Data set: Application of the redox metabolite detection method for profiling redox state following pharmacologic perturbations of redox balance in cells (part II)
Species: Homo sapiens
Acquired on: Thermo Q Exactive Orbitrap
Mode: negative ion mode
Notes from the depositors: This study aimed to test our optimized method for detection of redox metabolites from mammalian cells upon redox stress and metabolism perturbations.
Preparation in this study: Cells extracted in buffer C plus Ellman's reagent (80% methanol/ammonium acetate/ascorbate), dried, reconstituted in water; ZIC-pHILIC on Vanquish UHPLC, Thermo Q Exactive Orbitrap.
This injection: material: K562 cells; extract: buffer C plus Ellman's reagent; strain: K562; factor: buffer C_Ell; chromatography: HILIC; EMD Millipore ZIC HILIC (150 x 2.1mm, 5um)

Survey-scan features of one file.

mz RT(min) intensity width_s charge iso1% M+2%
421.228 19.59 5.7e4 7 - - -
414.767 19.63 8.5e5 21 1 3 41
596.669 19.63 2.2e5 21 1 13 68
116.955 19.63 2.1e5 9 - - -
552.678 19.63 1.9e5 25 1 13 64
458.757 19.63 1.8e5 17 - - -
200.909 19.63 6.7e4 9 - - -
500.708 19.63 5.7e4 15 - - -
143.108 19.67 5.3e5 24 1 11 -
320.844 19.67 3.3e5 21 - - -
434.736 19.67 1.5e5 17 - - -
300.860 19.67 1.3e5 15 - - -
910.453 19.67 9.1e4 28 - - -
872.497 19.67 8.9e4 26 - - -
676.645 19.67 8.7e4 16 - - -
116.954 19.67 7.9e4 15 - - -
418.763 19.67 7.0e4 15 - - -
134.970 19.67 6.8e4 30 - - -
696.628 19.67 6.7e4 16 - - -
238.898 19.67 6.7e4 12 - - -
420.801 19.69 1.2e5 17 - - -
538.728 19.69 1.2e5 17 - - -
496.712 19.70 6.1e5 21 - - -
298.862 19.70 5.3e5 20 - - -
498.710 19.70 3.0e5 18 1 3 -
634.626 19.70 2.4e5 35 1 20 62
750.559 19.70 2.3e5 20 - - -
177.932 19.70 2.1e5 20 - - -
712.602 19.70 1.9e5 20 1 23 -
218.914 19.70 1.7e5 22 - - -
570.651 19.70 1.6e5 19 1 6 -
236.874 19.70 1.6e5 20 - - -
256.870 19.70 1.4e5 7 - - -
210.882 19.70 1.1e5 20 - - -
310.838 19.70 1.1e5 9 - - -
97.984 19.70 1.0e5 26 - - -
912.451 19.70 9.5e4 24 - - -
440.771 19.70 8.3e4 10 - - -
874.495 19.70 7.6e4 33 - - -
460.755 19.70 7.1e4 15 - - -
558.713 19.70 6.4e4 8 - - -
158.912 19.70 6.0e4 17 - - -
160.956 19.70 5.9e4 9 - - -
262.904 19.70 5.7e4 16 - - -
650.600 19.72 3.7e5 21 1 19 74
568.653 19.72 3.3e5 19 - - -
340.814 19.72 9.4e4 21 - - -
474.730 19.74 8.1e5 17 - - -
74.968 19.74 6.8e5 30 - - -
172.926 19.74 5.8e5 24 - - -
438.772 19.74 4.4e5 20 - - -
260.906 19.74 4.1e5 21 - - -
476.729 19.74 3.5e5 17 1 8 17
378.770 19.74 2.8e5 14 - - -
574.687 19.74 2.7e5 13 1 13 42
392.785 19.74 2.0e5 15 - - -
888.472 19.74 1.3e5 20 - - -
98.949 19.74 1.3e5 15 - - -
890.469 19.74 1.2e5 20 - - -
616.641 19.74 1.1e5 13 - - -
254.863 19.74 1.1e5 32 - - -
734.583 19.74 1.1e5 33 - - -
772.541 19.74 9.6e4 30 - - -
790.513 19.74 9.3e4 24 - - -
774.539 19.74 9.2e4 20 - - -
654.596 19.74 8.0e4 16 - - -
272.838 19.74 7.8e4 24 - - -
892.470 19.74 7.7e4 17 - - -
240.864 19.74 7.3e4 17 - - -
852.515 19.74 7.2e4 15 - - -
850.517 19.74 7.0e4 22 - - -
376.811 19.74 6.4e4 15 - - -
340.830 19.74 6.1e4 11 - - -
692.592 19.74 5.9e4 22 1 54 60
674.647 19.76 1.5e5 15 1 7 -
636.689 19.76 8.4e4 17 - - -
612.645 19.78 6.0e5 17 1 11 57
254.872 19.78 4.4e5 20 - - -
240.858 19.78 3.7e5 20 - - -
536.730 19.78 2.5e5 16 1 11 -
296.824 19.78 2.1e5 19 - - -
516.682 19.78 1.6e5 20 - - -
398.819 19.78 1.3e5 14 - - -
714.600 19.78 1.3e5 22 - - -
926.426 19.78 1.1e5 15 - - -
232.905 19.78 9.1e4 25 - - -
394.783 19.78 8.5e4 13 - - -
141.974 19.78 8.2e4 30 - - -
572.650 19.78 6.8e4 15 1 36 -
115.976 19.78 5.7e4 17 - - -
437.778 19.80 6.4e4 19 - - -
239.863 19.81 1.7e5 16 - - -
752.558 19.81 1.2e5 24 - - -
314.851 19.81 8.9e4 29 - - -
242.895 19.81 8.8e4 12 - - -
174.924 19.81 7.7e4 28 - - -
94.981 19.85 7.4e5 11 - - -
788.515 19.85 1.1e5 24 - - -
172.917 19.88 1.5e5 61 - - -
94.981 19.99 7.1e5 9 - - -
